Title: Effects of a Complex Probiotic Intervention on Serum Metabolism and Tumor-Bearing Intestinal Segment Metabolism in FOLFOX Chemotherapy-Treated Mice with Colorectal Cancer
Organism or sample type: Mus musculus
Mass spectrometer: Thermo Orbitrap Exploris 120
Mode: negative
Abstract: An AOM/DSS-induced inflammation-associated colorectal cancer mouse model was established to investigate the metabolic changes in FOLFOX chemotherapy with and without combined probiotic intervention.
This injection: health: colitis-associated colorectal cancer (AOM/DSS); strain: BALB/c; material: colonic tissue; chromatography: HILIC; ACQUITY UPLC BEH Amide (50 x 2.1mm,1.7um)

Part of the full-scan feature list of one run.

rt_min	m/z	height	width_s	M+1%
3.75	467.058	4.6e5	3	-
3.75	642.103	4.6e5	3	-
3.75	596.084	4.0e5	3	20
3.75	305.043	3.9e5	4	-
3.75	590.072	3.9e5	3	21
3.75	636.093	3.9e5	3	-
3.75	299.112	3.8e5	3	-
3.75	166.014	3.6e5	5	-
3.75	245.970	3.4e5	3	-
3.75	556.162	3.3e5	3	-
3.75	421.038	3.2e5	3	-
3.75	490.129	3.2e5	3	-
3.75	811.136	3.1e5	3	-
3.75	529.186	3.1e5	3	-
3.75	320.090	3.0e5	4	-
3.75	468.060	2.9e5	3	-
3.75	151.062	2.9e5	3	-
3.75	404.088	2.9e5	3	-
3.75	743.133	2.9e5	3	-
3.75	484.115	2.9e5	3	-
3.75	257.006	2.7e5	3	-
3.75	241.046	2.6e5	3	-
3.75	78.959	2.5e5	5	-
3.75	765.117	2.4e5	3	-
3.75	183.970	2.2e5	3	-
3.75	273.072	2.1e5	5	-
3.75	749.147	2.0e5	3	-
3.75	209.029	2.0e5	3	-
3.75	165.040	2.0e5	8	-
3.75	439.107	1.9e5	4	-
3.75	602.095	1.8e5	3	-
3.75	564.145	1.6e5	3	-
3.75	759.106	1.5e5	3	-
3.76	359.044	9.3e5	4	16
3.76	228.048	8.6e5	5	-
3.76	264.071	8.2e5	3	-
3.76	353.036	7.7e5	4	-
3.76	304.059	7.1e5	5	11
3.76	365.057	6.8e5	4	-
3.76	512.111	6.1e5	3	-
3.76	506.097	6.0e5	3	17
3.76	136.964	5.9e5	7	-
3.76	488.160	5.4e5	3	24
3.76	528.081	5.0e5	3	-
3.76	349.089	4.4e5	3	-
3.76	534.093	4.3e5	3	-
3.76	234.062	3.3e5	5	-
3.76	522.071	3.1e5	3	-
3.76	550.065	2.4e5	3	-
3.76	518.124	2.3e5	3	-
3.76	288.119	2.3e5	3	-
3.76	218.066	2.2e5	4	-
3.76	494.174	2.2e5	3	-
3.76	544.053	2.0e5	3	-
3.76	771.130	2.0e5	3	-
3.76	164.071	1.9e5	115	-
3.76	500.089	1.9e5	3	-
3.76	422.040	1.9e5	4	-
3.76	331.263	1.8e5	112	-
3.76	703.128	1.7e5	3	-
3.76	784.147	1.7e5	3	-
3.76	149.046	1.5e5	38	-
3.78	250.030	1.1e6	3	-
3.78	160.024	1.0e6	3	-
3.78	241.011	9.9e5	3	-
3.78	237.036	8.3e5	5	-
3.78	266.004	5.0e5	5	-
3.78	404.103	4.6e5	3	-
3.78	256.044	4.6e5	3	-
3.78	375.017	4.3e5	4	-
3.78	305.134	3.6e5	3	-
3.78	381.031	3.5e5	4	-
3.78	253.004	3.4e5	4	-
3.78	177.040	2.3e5	7	-
3.78	272.017	2.0e5	4	-
3.79	229.011	1.7e6	3	-
3.79	331.042	6.3e5	4	13
3.79	332.032	2.8e5	5	-
3.79	514.064	2.6e5	2	-
3.79	259.056	1.6e5	4	-
3.80	307.078	1.1e6	3	-
3.80	323.045	1.0e6	3	-
3.80	247.092	7.6e5	3	-
3.80	369.066	5.8e5	3	-
3.80	345.027	5.0e5	3	-
3.80	329.060	3.8e5	3	-
3.80	339.020	3.6e5	3	-
3.80	456.083	3.6e5	3	-
3.80	317.038	3.6e5	3	-
3.80	478.066	3.3e5	3	-
3.80	361.002	2.7e5	4	-
3.80	500.049	2.4e5	3	-
3.80	351.042	2.1e5	3	-
3.80	474.145	1.6e5	3	-
3.80	494.040	1.5e5	3	-
3.80	472.057	1.5e5	3	-
3.81	309.030	1.0e6	5	11
3.81	331.012	6.3e5	5	9
3.81	303.022	5.8e5	5	7
3.81	321.062	5.0e5	3	-
3.81	442.068	5.0e5	4	-
3.81	388.108	3.3e5	3	-
3.81	372.025	2.6e5	5	-
3.81	325.113	2.4e5	3	-
3.81	458.150	2.2e5	3	-
3.81	458.042	2.1e5	3	-
3.81	246.042	1.9e5	4	-
3.81	522.031	1.7e5	3	-
3.81	486.032	1.6e5	3	-
3.82	354.992	1.8e6	3	-
3.82	356.991	1.3e6	3	-
3.82	275.020	1.1e6	4	7
3.82	196.985	1.0e6	3	-
3.82	235.991	9.7e5	4	-
3.82	314.964	9.1e5	3	12
3.82	288.032	8.4e5	5	11
3.82	71.013	6.9e5	6	-
3.82	214.033	6.0e5	7	-
3.82	203.030	6.0e5	3	-
3.82	508.014	5.1e5	3	-
3.82	327.000	4.6e5	4	13
3.82	529.996	4.3e5	3	-
3.82	308.991	3.6e5	3	-
3.82	325.005	3.2e5	5	37
3.82	376.974	3.2e5	3	-
3.82	214.995	3.1e5	3	-
3.82	279.034	3.1e5	5	-
3.82	510.012	3.0e5	3	-
3.82	274.024	2.6e5	3	-
3.82	313.968	2.5e5	3	-
3.82	378.973	2.4e5	3	-
3.82	403.193	2.0e5	3	-
3.82	531.993	2.0e5	3	-
3.82	72.993	2.0e5	7	-
3.82	464.051	1.9e5	3	-
3.83	273.037	1.9e6	3	7
3.83	346.986	2.8e5	6	-
3.83	214.020	2.3e5	7	-
3.83	289.017	1.8e5	5	-
3.83	300.048	1.5e5	7	-
3.83	310.014	1.5e5	5	-
3.84	217.007	1.7e6	7	5
3.84	236.014	1.6e6	7	8
3.84	251.988	7.2e5	7	7
3.84	217.991	6.9e5	8	-
3.84	154.012	6.5e5	7	-
3.84	333.991	3.0e5	8	-
3.84	133.022	2.5e5	5	-
3.84	415.992	1.6e5	7	-
3.84	247.970	1.5e5	9	-
3.85	318.017	5.4e5	8	8
3.85	238.989	2.8e5	7	-
3.85	160.061	2.4e5	3	-
3.85	305.022	2.1e5	12	-
3.85	400.020	1.7e5	7	-
3.86	300.084	4.2e5	3	-
3.86	226.048	3.9e5	3	-
3.88	217.082	1.2e6	3	-
3.88	264.108	2.7e5	3	-
3.88	386.032	2.0e5	3	-
3.88	328.057	2.0e5	10	-
3.89	428.057	5.4e5	5	13
3.89	501.074	2.2e5	5	-
3.89	244.006	2.0e5	7	-
3.90	146.965	1.5e6	8	-
3.90	201.025	9.5e5	14	-
3.90	198.017	7.7e5	3	-
3.90	143.991	2.8e5	10	-
3.90	236.004	2.8e5	9	-
3.90	240.870	1.9e5	6	-
3.91	243.098	3.2e5	3	-
3.92	233.077	1.5e6	3	9
3.92	274.103	1.0e6	3	-
3.92	280.019	9.2e5	4	6
3.92	296.037	5.6e5	5	-
3.92	321.129	2.5e5	4	-
3.92	295.993	2.5e5	4	-
3.92	272.088	2.2e5	4	-
3.92	255.059	1.6e5	3	-
3.92	302.001	1.6e5	4	-
3.92	362.022	1.6e5	4	-
3.92	343.015	1.5e5	3	-
3.93	226.995	1.1e6	5	5
3.93	306.075	9.7e5	10	-
3.93	202.035	6.1e5	3	-
3.93	171.006	3.1e5	5	-
3.93	283.104	2.2e5	5	-
3.93	478.047	1.9e5	3	-
3.93	284.124	1.7e5	3	-
3.93	582.072	1.6e5	3	-
3.93	360.984	1.6e5	5	-
3.94	399.045	1.4e6	3	-
3.94	219.061	1.1e6	3	7
3.94	353.076	7.7e5	3	-
3.94	405.030	7.5e5	4	14
3.94	260.088	7.0e5	4	9
3.94	307.114	6.9e5	3	-
3.94	427.013	4.0e5	4	10
3.94	211.000	3.2e5	4	-
3.94	345.009	2.7e5	3	-
